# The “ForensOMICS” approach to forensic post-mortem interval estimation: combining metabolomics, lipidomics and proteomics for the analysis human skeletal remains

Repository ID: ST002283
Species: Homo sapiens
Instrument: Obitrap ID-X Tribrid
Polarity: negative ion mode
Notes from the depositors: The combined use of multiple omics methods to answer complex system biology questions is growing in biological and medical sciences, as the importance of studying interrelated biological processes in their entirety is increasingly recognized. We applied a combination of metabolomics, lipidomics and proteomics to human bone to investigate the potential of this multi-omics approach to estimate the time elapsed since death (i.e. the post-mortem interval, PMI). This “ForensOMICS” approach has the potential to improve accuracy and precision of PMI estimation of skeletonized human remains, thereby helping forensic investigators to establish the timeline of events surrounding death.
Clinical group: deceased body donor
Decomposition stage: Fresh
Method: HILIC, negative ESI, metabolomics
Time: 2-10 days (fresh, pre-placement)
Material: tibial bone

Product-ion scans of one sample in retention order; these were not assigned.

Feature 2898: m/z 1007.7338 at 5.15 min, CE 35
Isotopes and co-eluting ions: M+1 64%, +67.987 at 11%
strong (>30%): 100.9330 106.9655 207.0267 281.2471 384.1862 417.7945 534.9787 609.2315 665.6455 672.5377 817.2006 831.0291
medium (5-30%): 132.8469

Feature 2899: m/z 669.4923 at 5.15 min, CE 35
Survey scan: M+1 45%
strong (>30%): 92.9504 108.9128 165.8857 176.8605 177.8150 211.7802 247.0729 308.9288 346.8615 552.5606

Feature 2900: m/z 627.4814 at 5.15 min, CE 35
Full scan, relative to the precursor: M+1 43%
strong (>30%): 136.0041 170.0520 202.2599 249.2744 272.9716 424.0152 432.2137 542.5538

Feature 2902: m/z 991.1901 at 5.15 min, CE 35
strong (>30%): 100.9331 115.9196 158.9743 208.9958 213.1412 216.0980 256.1785 447.1514 456.7681 644.3828 805.6063
medium (5-30%): 103.9300

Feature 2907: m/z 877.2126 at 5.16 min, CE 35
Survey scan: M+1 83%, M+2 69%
strong (>30%): 91.0213 165.0398 223.0270 239.0584
medium (5-30%): 100.1327 101.9681 106.9974 110.8421 116.1077 149.0084 159.9450 166.0385 167.0364 224.0278 225.0235 241.0553 302.1702 509.1161 548.5681 677.5150
weak (<5%): 91.0236

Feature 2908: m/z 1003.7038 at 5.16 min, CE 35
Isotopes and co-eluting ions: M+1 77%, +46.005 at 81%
strong (>30%): 129.0577 130.8301 133.1055 133.8840 137.8388 168.8479 187.9588 396.4169 492.1491 624.8339 889.5711

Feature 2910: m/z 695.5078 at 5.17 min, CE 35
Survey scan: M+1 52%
strong (>30%): 119.8924 142.1770 149.0874 297.0352 303.2025 314.1803 456.2262 475.3600 488.3201 552.9401

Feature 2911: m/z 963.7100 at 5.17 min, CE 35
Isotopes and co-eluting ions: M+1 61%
strong (>30%): 100.9331 117.1598 142.1371 146.0191 160.9294 171.1429 294.1407 381.8994 497.4704 575.3058

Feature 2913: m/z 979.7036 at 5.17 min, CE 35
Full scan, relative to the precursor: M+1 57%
strong (>30%): 98.9559 107.0273 113.9300 157.0823 158.9750 164.8048 179.9117 253.2156 255.2313 293.2084 482.0926 582.3854

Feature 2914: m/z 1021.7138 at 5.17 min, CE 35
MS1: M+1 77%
strong (>30%): 103.8852 131.0656 132.1328 179.9692 212.1559 258.8877 279.2316 281.2477 293.2106 295.2268 459.3460 485.0097 516.6105 868.4363

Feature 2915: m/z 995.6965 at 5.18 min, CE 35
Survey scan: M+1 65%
strong (>30%): 108.9272 138.1549 158.8256 213.1525 255.2314 276.9807 358.3605 447.7614 536.7995 558.6463 809.9905
medium (5-30%): 98.9590 125.1470

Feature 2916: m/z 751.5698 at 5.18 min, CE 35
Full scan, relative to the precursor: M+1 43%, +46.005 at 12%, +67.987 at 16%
strong (>30%): 125.0964 751.5670
medium (5-30%): 84.9760 94.0971 113.0234 144.1173 157.1527 169.1224 171.0434 187.0965 213.0713 255.2308 282.8981 408.9684 499.3623 571.0979 665.2507

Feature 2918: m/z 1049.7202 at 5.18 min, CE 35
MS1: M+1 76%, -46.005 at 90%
strong (>30%): 495.2425 915.6600 959.6869 1003.7129
medium (5-30%): 111.8742 112.9851 123.9315 190.0940 206.2428 246.7893 308.9747 541.0447 781.3645 926.6403

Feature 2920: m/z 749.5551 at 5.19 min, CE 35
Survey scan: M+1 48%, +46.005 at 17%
strong (>30%): 749.5540
medium (5-30%): 88.9105 108.1310 113.0235 141.0908 154.9125 160.8980 167.1071 227.1999 255.2309 479.3697 596.6187 687.5493 713.9927

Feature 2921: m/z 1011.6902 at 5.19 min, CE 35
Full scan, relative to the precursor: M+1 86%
strong (>30%): 103.0683 106.8825 109.9392 110.0186 112.1210 147.0095 161.9560 176.0171 209.1470 235.1099 239.9643 245.7767 298.9018 317.2035 461.4493 469.2140 653.9861

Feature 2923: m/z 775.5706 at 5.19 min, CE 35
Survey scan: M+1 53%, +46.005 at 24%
strong (>30%): 775.5698
medium (5-30%): 127.1162 130.8313 164.8347 167.1066 171.8981 185.1171 253.2154 303.1414 351.4255 511.3250 511.6856 539.3562 568.4195 658.6592
weak (<5%): 107.9910 128.0640

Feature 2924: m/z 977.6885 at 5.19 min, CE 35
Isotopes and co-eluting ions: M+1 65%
strong (>30%): 105.8491 121.9677 134.0411 229.0815 244.9497 253.2152 428.2029

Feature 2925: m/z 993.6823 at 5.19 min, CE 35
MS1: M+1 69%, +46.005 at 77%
strong (>30%): 100.9329 112.9901 115.9201 158.9737 179.8880 226.9227 253.2166 255.2310 267.1428 577.7305 741.7319 800.0552

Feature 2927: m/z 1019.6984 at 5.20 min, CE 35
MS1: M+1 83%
strong (>30%): 104.0872 215.2677 329.1720 367.2687

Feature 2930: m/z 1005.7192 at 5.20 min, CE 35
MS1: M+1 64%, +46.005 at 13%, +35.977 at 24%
strong (>30%): 102.8930 106.9495 145.8651 218.2576 561.3098 670.7850 692.1786 712.5970

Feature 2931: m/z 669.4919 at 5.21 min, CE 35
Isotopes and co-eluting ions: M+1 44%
strong (>30%): 110.9271 126.0922 137.8450 155.0764 249.2116 273.0043 660.4244

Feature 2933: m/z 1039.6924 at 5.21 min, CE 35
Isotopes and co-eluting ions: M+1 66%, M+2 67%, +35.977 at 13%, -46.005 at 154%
strong (>30%): 495.2425 915.6613 959.6880 1003.7106
medium (5-30%): 101.0911 116.0407 186.1477 381.2240 430.2775 451.2282 498.5771 510.4414 656.6037 897.6499 898.6788

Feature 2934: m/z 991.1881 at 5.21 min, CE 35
strong (>30%): 100.9329 118.9548 150.1900 167.8658 348.6546 554.0773 758.2249

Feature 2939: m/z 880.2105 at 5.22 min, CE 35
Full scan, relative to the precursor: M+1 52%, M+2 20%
strong (>30%): 165.0398 223.0271 224.0272 225.0237 239.0582
medium (5-30%): 91.0215 94.9628 106.8466 118.0561 119.9084 147.0666 149.0088 156.0486 240.0585 429.5249 606.5109 757.2744

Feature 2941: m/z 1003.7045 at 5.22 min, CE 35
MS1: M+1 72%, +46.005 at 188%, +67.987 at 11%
strong (>30%): 136.0908 165.0515 229.1114 306.7591 326.3260 356.7375 385.2885 395.6830 459.9158 787.8733 915.6588
medium (5-30%): 101.9359 103.1260

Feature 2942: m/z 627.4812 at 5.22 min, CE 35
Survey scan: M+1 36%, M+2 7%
strong (>30%): 147.2976 147.3062 147.3170 147.3255 173.4003 173.4097
medium (5-30%): 90.9762 106.4469 110.9537 147.2876 147.3347 147.3871 199.3506 510.2886

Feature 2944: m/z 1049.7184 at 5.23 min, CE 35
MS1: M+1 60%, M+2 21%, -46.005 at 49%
strong (>30%): 495.2423 915.6613 959.6870 1003.7126
medium (5-30%): 229.0384 342.2124 355.9274 368.1923 451.2292 468.2535 496.2500 529.1729 595.7252 897.6499 913.4369
weak (<5%): 111.0192 143.8700 211.9764 255.3092 684.9609

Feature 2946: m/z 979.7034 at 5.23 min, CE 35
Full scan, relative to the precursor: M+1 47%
strong (>30%): 118.9505 123.9656 128.9358 189.0098 226.0680 247.0186 255.2313 293.2102 343.7878 464.1594 466.1776 471.1324
medium (5-30%): 105.0957

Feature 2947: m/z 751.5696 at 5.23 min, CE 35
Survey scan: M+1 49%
strong (>30%): 751.5686
medium (5-30%): 113.0237 125.0963 146.9722 147.1115 169.1223 183.0879 187.0968 202.2487 243.1226 255.2317 261.1322 281.2469 311.0521 381.7528 409.1050 413.3620 486.2808 499.3646 584.1043 584.1631 678.1111

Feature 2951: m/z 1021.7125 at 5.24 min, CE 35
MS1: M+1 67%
strong (>30%): 124.0427 138.8224 204.8678 210.1086 267.2229 279.2307 281.2470 293.2101 312.8699 400.4049
medium (5-30%): 100.9333

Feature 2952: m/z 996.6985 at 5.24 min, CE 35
strong (>30%): 140.9461 218.9780 255.2320 260.0145 304.9777 342.2250 376.1630 558.3278 725.1572 872.2921

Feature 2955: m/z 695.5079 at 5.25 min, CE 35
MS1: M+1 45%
strong (>30%): 148.0750 212.1544 279.2322 320.7463 371.8916 379.3443 396.7926 441.2344 443.4415 667.3989

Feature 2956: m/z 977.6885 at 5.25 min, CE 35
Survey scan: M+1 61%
strong (>30%): 104.9245 112.0784 161.1227 167.2138 169.0044 225.8305 282.2787 365.3260 464.6924 725.5796

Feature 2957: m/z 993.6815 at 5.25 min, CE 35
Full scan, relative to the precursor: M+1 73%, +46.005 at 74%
strong (>30%): 100.9330 120.8957 154.1794 158.9747 160.1517 226.8788 255.2316 259.7110 265.1361 341.2003 363.8858 555.7407 828.4703 859.5291
medium (5-30%): 100.8896 102.9253

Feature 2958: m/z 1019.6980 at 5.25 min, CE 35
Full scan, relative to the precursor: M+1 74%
strong (>30%): 104.1161 114.1146 114.9187 118.0847 126.0509 130.9439 133.9589 217.7703 261.8794 281.2471 295.2264 297.9956 411.8209 508.4334
medium (5-30%): 102.1257

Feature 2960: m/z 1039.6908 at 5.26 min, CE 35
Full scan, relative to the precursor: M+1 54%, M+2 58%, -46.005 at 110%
strong (>30%): 495.2428 915.6614 959.6865 1003.7104
medium (5-30%): 153.1699 194.8885 198.9510 209.2639 218.9704 252.0202 274.8422 278.0304 281.2449 306.0559 308.7595 312.3526 332.1414 333.2552 368.1913 451.2283 733.7435 897.6553

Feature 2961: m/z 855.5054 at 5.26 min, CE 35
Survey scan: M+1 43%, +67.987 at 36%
strong (>30%): 112.9848 142.9030 180.9713 217.2258 255.2319 407.1096 599.7605 643.0071
medium (5-30%): 95.9815 108.0859

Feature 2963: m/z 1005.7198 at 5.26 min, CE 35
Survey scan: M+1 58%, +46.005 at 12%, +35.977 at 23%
strong (>30%): 109.1003 109.1090 110.0198 117.9339 125.0915 126.1162 127.9117 159.1573 164.1305 211.9070 256.7654 281.2466 287.3314 293.2116 329.3157 344.9951 438.0091 557.8606 767.7455

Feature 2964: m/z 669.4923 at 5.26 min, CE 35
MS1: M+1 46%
strong (>30%): 170.1274 226.8439 230.2383 247.7428 255.2310 262.8858 280.9909 442.5174 536.4924

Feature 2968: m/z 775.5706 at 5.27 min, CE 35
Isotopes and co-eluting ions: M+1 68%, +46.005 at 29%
strong (>30%): 775.5698
medium (5-30%): 112.0021 136.1521 136.9203 150.1850 222.8487 224.7707 227.1993 253.2151 449.4629 539.3554 541.7459 550.8654 599.8306 624.5629 644.9036
weak (<5%): 102.8745

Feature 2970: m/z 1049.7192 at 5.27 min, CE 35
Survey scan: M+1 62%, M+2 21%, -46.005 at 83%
strong (>30%): 495.2431 915.6614 959.6855 1003.7115
medium (5-30%): 124.8792 150.8622 207.2263 360.3128 360.8383 451.2279 485.1718 496.2492 769.3668 841.0755 897.6494 1046.0282

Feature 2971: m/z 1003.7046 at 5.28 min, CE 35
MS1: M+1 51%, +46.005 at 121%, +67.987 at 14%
strong (>30%): 113.1032 177.9590 183.2218 183.2326 252.8860 281.2464 295.2265 341.9334 540.2740 569.0881 648.4783 695.5449 839.4084 996.3530 997.4421
medium (5-30%): 113.9903

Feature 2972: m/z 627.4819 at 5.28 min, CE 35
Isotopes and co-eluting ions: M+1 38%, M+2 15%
strong (>30%): 94.9483 143.1769 149.8714 171.9912 178.9231 331.7679 359.0413 381.1467 386.9877 437.9245

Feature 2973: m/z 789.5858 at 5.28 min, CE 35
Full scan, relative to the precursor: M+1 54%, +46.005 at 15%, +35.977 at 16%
strong (>30%): 789.5853
medium (5-30%): 111.0807 155.1070 178.0351 195.2461 199.0966 207.1014 222.8409 265.8612 279.2304 281.2472 285.9212 295.2270 302.1044 312.0187 376.3517 469.6575 642.6041 643.5758 655.7544 772.2736 775.0674

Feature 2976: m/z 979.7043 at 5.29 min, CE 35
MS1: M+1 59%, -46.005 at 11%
strong (>30%): 106.9753 123.9868 138.8828 253.2163 255.2312 281.2472 312.7735 322.9906 391.2063 414.9598 431.1995 549.4932 617.1973 895.7870

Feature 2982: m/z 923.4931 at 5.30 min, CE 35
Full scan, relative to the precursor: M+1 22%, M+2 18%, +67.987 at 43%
strong (>30%): 94.1204 112.9848 228.9102 301.6721 812.4866
medium (5-30%): 106.8475 106.8898

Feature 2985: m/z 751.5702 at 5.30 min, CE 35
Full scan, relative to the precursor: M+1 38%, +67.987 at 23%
strong (>30%): 751.5684
medium (5-30%): 125.0966 168.9716 169.1224 255.2307 301.9083 665.5845 746.4678
weak (<5%): 84.0982 95.1189

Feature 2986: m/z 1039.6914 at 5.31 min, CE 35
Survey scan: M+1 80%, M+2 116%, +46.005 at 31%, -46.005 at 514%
strong (>30%): 495.2435 915.6608 959.6868 1003.7095
medium (5-30%): 106.8820 162.0363 281.2469 288.3233 313.9689 354.2155 398.2242 444.7218 933.6596 1039.6992

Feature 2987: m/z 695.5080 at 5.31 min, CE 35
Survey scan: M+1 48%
strong (>30%): 85.9210 137.0205 168.1897 188.8504 212.9757 248.9598 274.0469 277.7896 281.2468 293.2106 336.0890 439.3145 499.1910 572.6923 594.5350 657.7886

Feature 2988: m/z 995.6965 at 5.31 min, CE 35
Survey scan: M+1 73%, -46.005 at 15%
strong (>30%): 98.9221 106.0191 155.1052 254.8916 255.2319 278.0739 297.9662 311.2187 495.1395 507.0251 580.8118 741.7703 873.4716

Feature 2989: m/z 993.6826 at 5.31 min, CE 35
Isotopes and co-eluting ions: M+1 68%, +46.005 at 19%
strong (>30%): 99.0200 100.9331 114.9127 119.8856 198.8967 204.1706 296.8594 353.6659 454.7862 738.0209 827.8025 895.4907 950.2464

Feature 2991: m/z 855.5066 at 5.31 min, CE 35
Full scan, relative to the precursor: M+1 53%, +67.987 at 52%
strong (>30%): 112.9850 659.5098
medium (5-30%): 95.8856 106.9788 121.0918 240.7349 259.8052 469.8419 506.8593 508.6982 741.8215 817.4470

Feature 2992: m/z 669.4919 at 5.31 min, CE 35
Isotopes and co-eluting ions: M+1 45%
strong (>30%): 255.2315 293.2111
medium (5-30%): 126.9622 140.9968 495.5236 612.8391 654.6504

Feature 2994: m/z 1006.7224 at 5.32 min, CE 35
strong (>30%): 102.0229 103.0439 115.8769 121.9129 129.8285 133.9501 195.8106 242.8528 251.7865 267.7298 281.2470 297.2412 511.3253 585.7137

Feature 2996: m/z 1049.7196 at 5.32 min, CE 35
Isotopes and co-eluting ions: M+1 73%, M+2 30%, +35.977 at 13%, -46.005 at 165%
strong (>30%): 495.2421 915.6599 959.6866 1003.7125
medium (5-30%): 106.9462 127.0207 131.9219 197.9546 210.2327 219.7502 251.9853 496.2496 939.4319 1023.4024

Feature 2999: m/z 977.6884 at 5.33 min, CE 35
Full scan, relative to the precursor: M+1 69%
strong (>30%): 117.9979 127.0192 160.8503 171.8405 253.2167 314.3738 314.9476 971.0481

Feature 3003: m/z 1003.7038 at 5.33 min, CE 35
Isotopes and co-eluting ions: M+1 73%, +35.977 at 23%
strong (>30%): 150.9399 155.1632 188.9579 268.0853 281.2469 295.2240 337.3802 352.1784 678.4251 934.8323 939.6862

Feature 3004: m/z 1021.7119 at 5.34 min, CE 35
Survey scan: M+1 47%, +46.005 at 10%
strong (>30%): 124.0039 237.1514 260.9937 281.2468 358.3535 442.2625 553.7794 599.3588 617.2043 959.8323
medium (5-30%): 104.8521 106.0234 118.9303

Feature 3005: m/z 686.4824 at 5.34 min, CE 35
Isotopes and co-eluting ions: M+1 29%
strong (>30%): 508.3246 640.4188
medium (5-30%): 103.9496 214.8439 251.9118 374.3484 394.3862

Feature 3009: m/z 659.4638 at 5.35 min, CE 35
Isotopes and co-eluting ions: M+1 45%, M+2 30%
strong (>30%): 481.2974 613.3938
medium (5-30%): 375.2375 376.2395 463.2873 480.2951 500.6976
weak (<5%): 567.3973 594.1639 595.3850

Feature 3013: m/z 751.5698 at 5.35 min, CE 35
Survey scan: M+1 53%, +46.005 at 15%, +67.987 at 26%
strong (>30%): 751.5686
medium (5-30%): 90.8706 107.8501 179.9091 261.0573 482.1869

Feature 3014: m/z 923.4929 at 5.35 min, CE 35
strong (>30%): 100.9332 121.0597 167.9372 168.0296 186.0496 240.0966 258.8458 273.8960 286.7067 597.2215

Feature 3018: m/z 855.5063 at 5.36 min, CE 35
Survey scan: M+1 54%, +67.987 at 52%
strong (>30%): 112.9849 121.9271 134.0312 145.0094 211.0186 430.3013 532.1854 719.3725 723.1816 844.6544
